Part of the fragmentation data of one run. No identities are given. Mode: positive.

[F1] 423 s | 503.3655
109.0590[226] / 117.0889[376] / 133.1016[648] / 134.1072[208] / 149.0934[315] / 150.1014[398] / 153.0850[319] / 158.1191[412] / 175.0762[258] / 189.1099[999] / 194.0072[283] / 195.0678[330] / 219.1425[283] / 249.0963[251] / 284.2667[193] / 333.1751[204] / 335.1086[272] / 441.1479[319] / 465.2435[401] / 500.1784[158] / 500.2885[172] / 501.3256[125]

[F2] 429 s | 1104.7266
129.0687[107] / 261.0341[106] / 295.1164[109] / 305.1694[90] / 309.2006[161] / 311.2895[112] / 406.3725[92] / 444.7076[105] / 537.4868[101] / 551.5167[82] / 647.6212[110] / 665.6451[152] / 672.9744[106] / 675.3551[82] / 680.6470[101] / 682.6262[999] / 683.6433[632] / 687.9669[95] / 725.0622[84] / 744.2292[86] / 832.9484[92] / 939.9290[101]

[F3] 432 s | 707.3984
109.1009[97] / 150.0110[104] / 311.6712[79] / 331.1169[53] / 336.1773[65] / 381.2497[57] / 415.2600[81] / 420.2011[79] / 437.1153[60] / 457.1687[57] / 470.2076[63] / 486.1190[50] / 504.2727[58] / 524.4312[62] / 536.3201[57] / 561.0975[61] / 579.3649[85] / 593.1321[71] / 644.0137[77] / 668.1929[50] / 705.3727[128] / 707.4075[999]

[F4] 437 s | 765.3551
233.0958[30] / 276.1591[37] / 367.2882[31] / 388.8997[35] / 467.3816[36] / 707.3140[33] / 707.4034[999] / 708.4102[305] / 709.3182[38] / 709.3890[47] / 709.4409[101] / 740.3846[36] / 765.3658[49]

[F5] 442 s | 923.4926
157.1073[41] / 215.0975[23] / 265.1148[21] / 268.0850[23] / 281.1024[33] / 299.1571[29] / 299.1819[22] / 302.2006[25] / 405.1305[26] / 433.0015[32] / 434.3141[24] / 470.2549[21] / 517.7641[22] / 518.1150[27] / 521.2292[25] / 560.3060[25] / 600.4943[23] / 684.7905[26] / 753.6127[24] / 838.3047[24] / 920.5107[32] / 923.4891[999]

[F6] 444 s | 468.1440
103.0522[70] / 105.0672[999] / 165.9805[54] / 169.9937[62] / 197.0943[98] / 197.1272[96] / 209.0995[68] / 223.1298[56] / 260.0204[70] / 286.0337[71] / 287.1407[127] / 300.1423[54] / 311.2877[216] / 313.3044[53] / 328.3246[53] / 364.0818[898] / 365.0917[108] / 368.3482[159] / 369.3635[99] / 390.0981[91] / 433.1919[61] / 468.1469[848]

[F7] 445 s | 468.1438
105.0683[999] / 106.0727[116] / 136.0203[54] / 152.0185[64] / 181.0968[60] / 183.0770[61] / 186.0678[64] / 209.0929[71] / 234.1147[74] / 260.0229[111] / 286.0403[148] / 287.1414[198] / 312.0506[132] / 328.3190[57] / 364.0776[764] / 364.1302[59] / 365.0835[70] / 366.0828[77] / 368.3502[188] / 369.3542[101] / 379.2094[76] / 468.1455[923]

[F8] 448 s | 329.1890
103.0496[38] / 105.0680[665] / 106.0719[72] / 147.0757[36] / 179.0835[51] / 193.0986[49] / 194.1046[36] / 203.0862[57] / 205.0978[41] / 218.1056[37] / 251.1394[999] / 252.1401[145] / 253.1489[50]

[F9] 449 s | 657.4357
101.0539[32] / 149.0543[113] / 161.0780[32] / 163.1091[79] / 164.1115[39] / 219.1704[206] / 267.1191[999] / 268.1293[78] / 285.1255[33] / 323.1805[792] / 324.1844[191] / 379.2487[62] / 415.1727[369] / 416.1702[41] / 433.1808[77] / 471.2329[200] / 527.2869[160] / 528.3037[92] / 583.3639[31] / 655.4388[103]

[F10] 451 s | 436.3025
107.0739[88] / 135.1133[103] / 149.1242[50] / 155.0852[97] / 169.9829[97] / 177.1595[129] / 178.9828[100] / 189.1439[150] / 212.0524[166] / 259.2344[179] / 265.0084[138] / 267.8167[104] / 269.2356[160] / 324.1797[331] / 325.1871[147] / 331.2554[132] / 336.1451[109] / 349.2045[121] / 381.2507[83] / 396.2470[54] / 416.1985[127] / 436.3022[999]

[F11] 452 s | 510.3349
105.0678[140] / 140.1022[53] / 150.0478[49] / 175.1079[65] / 187.1151[47] / 191.1428[999] / 192.1430[149] / 197.0761[66] / 199.0979[48] / 223.1436[91] / 228.0845[50] / 239.1428[128] / 265.1491[73] / 270.0927[56] / 281.1460[48] / 335.2861[46] / 337.2156[59] / 343.2042[350] / 344.2054[85] / 415.2916[53] / 472.2100[49] / 508.2661[98]

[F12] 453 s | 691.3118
97.0610[42] / 133.0648[55] / 189.1587[36] / 257.0436[34] / 300.2623[34] / 309.2088[38] / 311.1841[63] / 317.2437[47] / 323.0112[40] / 349.2122[40] / 350.3038[49] / 361.2061[46] / 367.2648[34] / 386.2506[40] / 397.2279[99] / 422.2918[47] / 516.2933[75] / 549.4916[83] / 575.4738[54] / 631.5038[42] / 684.3130[35] / 691.3123[999]

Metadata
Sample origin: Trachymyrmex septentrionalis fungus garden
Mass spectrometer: maXis
Material: fungus garden
Method: C18 UHPLC, maXis Q-TOF ESI
Extract: DCM:MeOH 2:1
Data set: 20180213 NSF FGA metadata MassIVE
MassIVE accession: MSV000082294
